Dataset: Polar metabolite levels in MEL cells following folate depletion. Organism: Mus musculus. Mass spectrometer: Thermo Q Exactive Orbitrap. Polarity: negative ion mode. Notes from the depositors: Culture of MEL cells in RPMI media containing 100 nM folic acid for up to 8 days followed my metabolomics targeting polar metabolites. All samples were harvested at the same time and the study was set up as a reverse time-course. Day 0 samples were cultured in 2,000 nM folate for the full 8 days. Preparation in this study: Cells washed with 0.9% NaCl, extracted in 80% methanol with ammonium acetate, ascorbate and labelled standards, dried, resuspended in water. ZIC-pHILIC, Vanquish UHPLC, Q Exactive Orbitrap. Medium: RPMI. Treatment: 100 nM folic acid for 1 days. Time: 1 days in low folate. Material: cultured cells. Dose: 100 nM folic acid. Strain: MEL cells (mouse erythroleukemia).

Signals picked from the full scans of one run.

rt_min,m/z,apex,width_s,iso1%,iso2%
0.08,98.949,1.2e5,40,-,-
0.13,89.025,5.3e5,34,-,-
0.15,135.940,2.7e4,37,-,-
0.18,232.925,2.3e5,9,-,-
0.18,194.940,9.9e4,9,-,-
0.35,135.951,2.3e4,12,-,-
0.38,232.925,2.4e5,6,-,-
0.38,310.903,9.7e4,10,-,-
0.55,232.925,4.5e5,6,-,-
0.55,194.941,1.3e5,9,-,-
0.55,107.037,1.2e5,7,-,-
0.55,154.948,1.1e5,10,-,-
0.55,174.955,6.1e4,15,-,-
0.55,175.062,2.3e4,25,-,-
0.62,275.169,3.1e4,62,-,-
0.62,135.951,2.6e4,15,-,-
0.70,94.978,6.9e4,49,-,-
0.85,135.951,2.4e4,16,-,-
0.85,139.015,2.4e4,25,-,-
1.05,215.013,2.7e4,65,-,-
1.05,198.151,2.3e4,39,-,-
1.17,95.986,3.0e4,45,-,-
1.17,94.950,2.2e4,73,-,-
1.19,136.052,5.1e4,7,-,-
1.19,198.078,3.4e4,21,-,-
1.19,92.026,3.0e4,13,-,-
1.19,81.046,2.6e4,21,-,-
1.19,91.030,2.3e4,22,-,-
1.22,145.052,9.5e4,9,-,-
1.24,310.903,2.2e5,9,-,-
1.24,194.940,2.0e5,9,-,-
1.24,370.870,1.8e5,9,-,-
1.24,132.057,1.7e5,12,-,-
1.24,154.948,1.5e5,9,-,-
1.24,107.037,1.4e5,9,-,-
1.24,106.041,1.4e5,9,-,-
1.24,173.958,9.4e4,15,-,-
1.24,163.063,9.0e4,9,-,-
1.24,174.955,8.4e4,9,-,-
1.24,148.052,8.0e4,15,-,-
